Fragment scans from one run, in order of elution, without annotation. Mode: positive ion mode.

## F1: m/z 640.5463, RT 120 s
MZ	intensity %
83.0906	2
100.1125	22
165.1239	1
184.0736	1
185.0797	1
281.2511	3
299.2664	1
317.2632	1
355.2152	6
356.2220	5
356.2403	1
374.2320	2
446.3294	3
536.2016	2
577.4792	2
579.4050	3
580.3002	1
580.3367	7
580.3976	21
587.4296	1
591.4557	1
605.4370	4
605.4636	2
622.4392	3
623.4435	2
623.4599	1
623.4815	1
640.5510	100

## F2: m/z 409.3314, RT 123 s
MZ	intensity %
59.0701	1
149.0256	2
151.0708	4
163.0833	3
165.0903	5
177.0901	6
191.1127	1
195.0357	2
195.1145	2
196.1272	5
201.1806	2
205.1192	2
217.0138	2
247.1697	3
293.2078	3
307.2575	2
308.1909	3
373.3244	2
391.3225	6
392.2010	1
409.3268	100

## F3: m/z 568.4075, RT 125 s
MZ	intensity %
104.1077	3
184.0727	17
374.3034	2
492.3454	7
510.3562	100
568.4064	13

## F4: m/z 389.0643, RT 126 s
MZ	intensity %
116.9681	30
134.9775	4
195.0359	100
371.0560	22
389.0668	7

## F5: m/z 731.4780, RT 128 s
MZ	intensity %
59.0620	100
177.1113	23
184.0849	30
195.0382	43
201.1621	19
611.3285	11
671.2864	94
671.3705	45
671.4015	75
729.1625	35

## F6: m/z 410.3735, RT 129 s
MZ	intensity %
57.0733	2
59.0625	62
71.0900	5
107.0900	2
113.1475	1
115.0757	3
117.0691	1
121.1018	2
149.0237	62
167.0307	4
195.0312	2
261.1502	8
279.1455	1
279.1620	5
352.3189	4
375.2514	7
375.3654	3
392.3127	2
392.3336	4
393.2007	3
393.2444	11
393.2673	5
393.2986	2
393.3182	2
410.3725	100

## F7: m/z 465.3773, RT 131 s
MZ	intensity %
59.0672	4
95.0866	7
116.9655	16
155.0141	22
163.1709	2
225.0589	3
283.0534	9
283.1835	25
292.3063	22
293.3027	100
310.3141	3
311.3163	41
345.2054	3
345.2198	10
430.3372	23
443.3245	12
447.2826	12
447.3053	62
447.3335	16

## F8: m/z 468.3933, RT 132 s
MZ	intensity %
83.0886	1
89.0601	12
95.0845	2
127.1139	4
133.0857	7
177.1162	5
193.1574	5
283.1737	51
289.2585	8
327.2651	3
327.2984	35
369.3279	19
389.3552	2
391.3615	8
397.3339	3
397.3504	7
405.3565	5
405.3764	12
415.3318	18
415.3555	66
432.3421	5
433.3621	61
450.3167	4
450.4136	8
451.3611	56
451.4081	2
466.8760	2
468.3939	100

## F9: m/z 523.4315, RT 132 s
MZ	intensity %
59.0638	8
86.0982	4
104.1077	11
105.1115	4
184.0710	50
184.0999	2
185.0749	14
195.0308	4
225.1785	2
279.2310	6
340.2816	2
340.2972	2
359.1892	12
407.4078	2
446.2787	2
461.2393	3
463.2328	3
469.4151	11
477.3558	4
487.4002	2
487.4158	3
505.3403	21
505.3610	6
505.4176	37
505.4463	3
506.4394	3
523.4333	100

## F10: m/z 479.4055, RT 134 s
MZ	intensity %
59.0636	16
100.1107	2
195.0375	2
285.1313	3
299.1932	12
314.9855	3
359.1992	4
419.2011	2
461.3815	3
479.4024	100

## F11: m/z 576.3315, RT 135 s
MZ	intensity %
119.0866	26
133.0658	5
235.1500	2
243.0994	2
263.1296	9
307.1149	3
397.1964	7
397.2128	4
411.1828	4
531.2711	66
558.4823	2
576.3306	100

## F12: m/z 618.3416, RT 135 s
MZ	intensity %
88.0773	9
119.0865	8
133.0652	2
253.1542	1
263.1302	4
307.1131	1
397.2024	5
411.1838	2
531.2698	30
616.3404	1
618.3418	100

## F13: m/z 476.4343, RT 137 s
MZ	intensity %
100.1124	22
295.1952	49
296.1978	100
297.1985	2
313.2039	10
314.2062	18
355.2166	16
356.2214	44
356.2592	2
374.2306	5
377.3287	3
415.2855	4
416.2505	8
416.2812	8
441.3073	4
441.3247	3
441.3589	4
459.2735	4
459.2981	2
476.4301	80

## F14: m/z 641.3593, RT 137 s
MZ	intensity %
59.0627	6
96.0674	6
111.0912	100
111.1054	18
184.0696	4
195.0338	40
195.1012	6
217.0178	24
253.0838	12
263.2435	2
371.0536	16
371.0628	6
385.0979	12
389.0769	12
447.3297	10
447.3513	29
553.2173	7
560.4623	11
581.3572	15
583.2627	4
597.3970	4
641.3652	63

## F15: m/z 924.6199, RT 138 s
MZ	intensity %
195.1218	35
217.0173	5
377.3271	75
394.3509	100
411.0316	3
411.0522	7
412.0539	6
531.2509	2
546.3425	4
548.2930	2
924.6257	13

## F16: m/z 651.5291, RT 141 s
MZ	intensity %
59.0627	11
125.0012	2
184.0736	55
185.0775	12
201.0472	2
395.0718	8
457.2682	2
457.3130	3
457.3497	2
531.3492	6
591.3751	2
591.4197	3
593.4866	3
607.3948	5
649.4055	6
651.5220	100

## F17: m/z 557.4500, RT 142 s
MZ	intensity %
59.0643	5
88.0919	3
119.0819	6
195.0631	3
217.0110	3
240.9836	3
253.2044	3
295.2190	4
301.2115	68
372.2285	3
374.1069	3
393.1891	2
395.1617	8
421.1985	4
422.2056	2
437.2112	23
453.1995	4
455.2238	4
486.4140	5
497.1568	4
497.2528	6
497.2819	20
498.2982	5
521.4458	3
522.4313	10
539.4299	3
540.4195	3
557.4482	100

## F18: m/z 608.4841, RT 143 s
MZ	intensity %
100.1110	10
104.1062	13
184.0759	33
232.9818	18
250.9878	9
259.2122	8
279.2311	49
293.0037	11
297.2758	8
311.2151	13
352.0435	10
419.3539	25
429.3462	13
449.3247	21
489.2197	100
490.2074	34
509.4686	25
519.4335	11
545.4623	20
548.3073	23
550.3438	13
550.3740	23
550.4016	14
555.4395	61
573.4542	96
573.4754	46
591.4567	90
608.4902	68

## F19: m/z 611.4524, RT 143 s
MZ	intensity %
184.0744	8
277.2177	13
278.2214	11
279.2318	22
280.2341	17
295.1951	38
296.2327	6
313.2462	4
314.2393	6
355.2240	6
356.0740	4
392.3610	7
403.3503	5
403.3701	5
404.3611	13
417.1685	6
417.2120	4
490.2206	4
491.2187	7
506.3534	6
524.3712	70
551.2159	4
551.4321	32
558.4636	45
575.4707	5
576.4693	100
593.4700	5
594.4827	87

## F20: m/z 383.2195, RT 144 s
MZ	intensity %
81.0758	4
83.0490	9
95.0866	4
115.0549	4
117.0688	5
119.0855	100
119.1070	4
133.0678	5
147.0810	13
147.1194	17
157.1011	7
159.0240	5
163.1123	9
195.0412	11
211.0539	22
245.1161	4
245.1302	6
247.2419	4
267.1146	14
279.1163	4
283.1559	20
301.1445	5
301.2138	25
322.9962	10
323.1604	10
327.1299	16
348.2303	7
353.1979	13

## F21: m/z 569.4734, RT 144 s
MZ	intensity %
133.0955	13
184.0746	30
195.0329	4
235.2077	9
237.0870	4
373.3041	22
374.2987	16
375.3153	76
427.3724	23
466.2178	6
466.2498	33
482.3242	25
509.1749	6
509.3023	6
511.3436	19
511.3676	35
524.3491	19
524.3711	100
524.3939	13
524.4035	29
525.3804	26
533.4555	52
534.4644	94
551.4052	26
551.4762	39
552.4679	20
569.4655	50

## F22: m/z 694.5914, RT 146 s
MZ	intensity %
100.1124	16
184.0758	3
525.3908	2
546.3542	3
579.5330	93
633.4418	4
634.4455	45
635.4539	2
694.5975	100

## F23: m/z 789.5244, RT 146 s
MZ	intensity %
116.9696	11
195.0372	100
217.0214	4
401.1823	5
401.1935	5
411.0883	3
471.3162	2
487.2791	4
524.3545	2
541.2254	3
543.3410	2
546.3562	5
547.3381	4
595.2216	3
595.2448	3
595.4218	7
595.4637	4
626.2093	4
729.3616	4
771.5015	6
771.5159	2
789.5184	76

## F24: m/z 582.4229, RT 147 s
MZ	intensity %
104.1081	3
184.0739	12
506.3593	8
524.3707	100
582.4209	11

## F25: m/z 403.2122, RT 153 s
MZ	intensity %
195.0448	1
209.0804	2
321.2091	12
339.2268	2
343.2028	29
345.2041	1
361.1986	1
385.2892	1
385.3255	2
403.2133	100

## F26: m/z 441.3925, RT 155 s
MZ	intensity %
321.2107	100
322.2138	3
339.2211	11
381.2324	19
405.3714	4

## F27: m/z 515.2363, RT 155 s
MZ	intensity %
146.8749	2
148.8910	2
217.0126	3
232.9846	25
236.9402	1
247.1685	1
250.9828	2
250.9995	2
251.0068	1
263.1331	1
265.1785	1
321.2100	2
395.1170	2
395.1410	1
455.1595	3
515.2391	100

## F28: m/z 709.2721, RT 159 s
MZ	intensity %
217.0150	5
232.9884	9
324.8959	8
324.9230	2
337.0157	13
337.0313	2
379.1576	5
393.0804	11
393.0935	6
427.0100	100
445.0056	3
445.0304	13
449.1527	3
469.1036	11
469.1439	7
515.3616	7
525.1763	62
581.2396	81
637.2889	25
637.3138	16
637.3543	2
673.4604	5
709.2651	78

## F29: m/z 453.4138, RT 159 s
MZ	intensity %
89.0604	17
90.0635	4
133.0863	27
134.0894	9
151.0993	2
177.1119	8
178.1142	3
195.1193	2
239.1493	100
240.1533	69
259.0623	2
436.3734	70

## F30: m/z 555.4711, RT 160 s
MZ	intensity %
59.0645	21
73.0457	7
133.0834	2
223.0586	38
267.9954	7
282.0632	7
298.0872	7
355.0685	28
355.0813	44
356.0726	52
371.0891	12
371.1122	21
372.1022	92
372.1352	16
421.1954	18
451.2259	20
451.2435	23
457.3574	9
495.2980	10
497.2898	100
538.3953	35

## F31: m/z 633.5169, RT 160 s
MZ	intensity %
59.0638	15
119.0840	2
195.0468	2
255.0993	2
263.1185	2
263.1353	4
281.2674	3
353.1993	16
355.2164	5
397.2047	2
511.2947	8
533.2891	4
534.2744	11
616.1770	2
633.5152	100

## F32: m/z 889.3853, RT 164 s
MZ	intensity %
59.0630	7
195.0365	28
253.0894	100
695.3546	25
889.3873	25

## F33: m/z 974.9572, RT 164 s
MZ	intensity %
525.1793	3
581.2424	17
637.3043	100
638.3053	9
639.3140	5
640.3209	3
654.3331	11
655.3368	3
659.2856	81
660.3000	2
974.9610	40

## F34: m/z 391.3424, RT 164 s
MZ	intensity %
59.0611	5
71.0884	4
89.0617	16
113.1347	6
116.9691	10
121.0292	6
133.0874	23
149.0237	100
167.0276	11
167.0408	23
177.1154	4
195.0340	22
195.1228	92
196.0363	8
196.0529	14
197.0370	14
197.0619	6
222.8957	7
227.1755	11
250.0568	7
279.1607	7
279.1689	12
314.2768	8
329.9753	8
331.0530	8
332.2944	8
356.2914	22
373.0717	6

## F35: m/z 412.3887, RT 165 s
MZ	intensity %
59.0624	82
67.0568	5
100.1118	13
117.0882	3
150.0274	3
217.0191	44
218.0219	69
232.9901	25
250.9849	4
251.0012	6
292.9916	7
293.0070	11
353.2583	26
353.2772	16
377.3336	11
377.3591	4
412.3894	100

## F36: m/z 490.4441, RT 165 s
MZ	intensity %
100.1140	4
295.1945	25
296.1976	51
313.2056	5
314.2142	6
370.2362	11
429.2482	8
429.2727	5
430.2554	100
490.4497	9

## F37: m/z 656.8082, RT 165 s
MZ	intensity %
337.0246	2
338.0273	2
525.1816	2
526.1788	4
527.1852	10
581.2424	7
582.2445	11
583.2484	42
584.2485	8
637.3028	21
638.3182	4
639.3109	100
640.3118	28
654.3273	4
656.8063	4

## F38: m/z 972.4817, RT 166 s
MZ	intensity %
525.1781	2
581.2405	17
637.3052	100
638.3061	3
654.3291	25
972.4845	13

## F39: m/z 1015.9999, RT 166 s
MZ	intensity %
100.1112	9
353.2701	55
354.2566	25
354.2668	9
354.2774	25
355.2719	25
355.3091	8
519.3874	15
519.4138	33
520.3699	12
637.3112	17
659.2576	6
659.2839	100
659.3209	49
660.2741	31
684.5294	7
684.5885	14
685.4294	22
685.4489	12
685.4794	26
685.4909	10
685.5531	35
736.3807	12
736.3954	18
736.4219	69
822.3041	11
850.8906	40
850.9415	16

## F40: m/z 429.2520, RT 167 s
MZ	intensity %
295.1932	100
313.2061	12
369.2313	12
429.2514	82

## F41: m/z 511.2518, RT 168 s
MZ	intensity %
104.1075	4
180.9805	2
184.0673	3
213.0041	8
353.2643	8
377.1967	21
390.9676	3
391.2137	4
451.2344	100
511.2591	26

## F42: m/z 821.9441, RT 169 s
MZ	intensity %
348.3138	2
432.2469	4
490.1939	6
491.2318	2
491.3281	21
491.3757	2
491.3925	3
581.2415	26
637.2561	12
637.2762	4
637.3066	50
638.3130	6
654.3097	4
654.3398	16
656.7791	7
656.8227	22
656.8591	6
656.9495	6
659.2480	4
659.2890	100
660.3071	7
761.5236	12
761.5771	5
762.4907	17

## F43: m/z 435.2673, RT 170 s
MZ	intensity %
104.9931	9
301.2105	6
314.9929	4
353.2649	100
375.2468	16
435.2636	22

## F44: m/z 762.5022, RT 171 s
MZ	intensity %
295.1937	18
296.1960	2
297.1992	2
313.2083	2
369.2309	5
387.2445	3
388.2453	2
429.2549	2
430.2594	2
431.2603	4
432.2274	61
450.2312	2
608.4738	3
625.4702	4
626.4645	3
699.5036	5
700.5096	16
702.5060	3
762.5079	100

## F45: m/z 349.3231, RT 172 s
MZ	intensity %
57.0729	4
71.0880	3
85.1019	2
95.0865	3
110.1062	2
239.2358	6
240.2397	28
258.2527	5
313.2748	6
314.2777	100
332.2885	61

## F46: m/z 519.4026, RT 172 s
MZ	intensity %
239.1627	22
295.1927	1
303.2309	5
325.2724	14
517.7482	1
519.3995	100

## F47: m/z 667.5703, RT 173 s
MZ	intensity %
195.0370	7
217.0153	9
335.1935	2
337.1978	4
337.2910	100
355.2092	3
473.3615	40
489.2290	9
527.2303	3
563.2491	11
563.2698	4
563.3047	2
607.4227	2
607.4450	6
658.9600	2
667.5774	25

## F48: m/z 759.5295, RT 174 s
MZ	intensity %
184.0721	14
195.0356	4
295.1935	24
313.1996	5
369.2333	10
369.2572	3
371.0528	11
387.2446	8
429.1297	2
429.2531	100
565.0876	5
607.4777	7
619.5209	3
625.4681	8
625.4831	3
635.3920	2
655.4125	5
699.4797	5
699.5126	34
759.5222	81

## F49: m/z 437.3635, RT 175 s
MZ	intensity %
59.0631	14
195.0379	2
256.9568	3
256.9724	12
274.9733	3
316.9684	1
355.2892	3
375.2440	3
377.1938	7
402.3434	7
420.3474	1
420.3691	2
437.3637	100

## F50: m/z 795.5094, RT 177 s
MZ	intensity %
195.0415	1
217.0235	2
515.2675	4
601.4065	1
601.4766	12
601.5064	5
601.5414	1
671.2224	1
673.4016	17
674.4164	1
691.2478	1
691.4612	2
695.1625	1
696.4133	1
700.1782	1
733.4579	1
735.2172	1
735.2461	1
735.2770	8
735.3686	1
735.3932	4
735.4335	5
792.9682	1
795.5059	100

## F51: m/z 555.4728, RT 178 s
MZ	intensity %
59.0627	64
195.0340	6
207.0323	14
208.0445	8
223.0595	14
224.0609	27
266.9978	7
268.0020	5
281.0535	4
281.0653	2
281.0850	8
282.0493	18
355.0686	15
355.0879	6
355.1065	6
356.0744	47
371.0981	31
371.1247	4
372.1006	66
372.1273	2
446.1227	27
451.2107	9
451.2497	4
495.1868	17
497.2949	7
520.1585	2
520.4208	5
555.4650	100

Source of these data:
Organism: Homo sapiens
Clinical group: bipolar disorder (type I)
Material: fasted plasma
Method: positive mode QTOF
Title: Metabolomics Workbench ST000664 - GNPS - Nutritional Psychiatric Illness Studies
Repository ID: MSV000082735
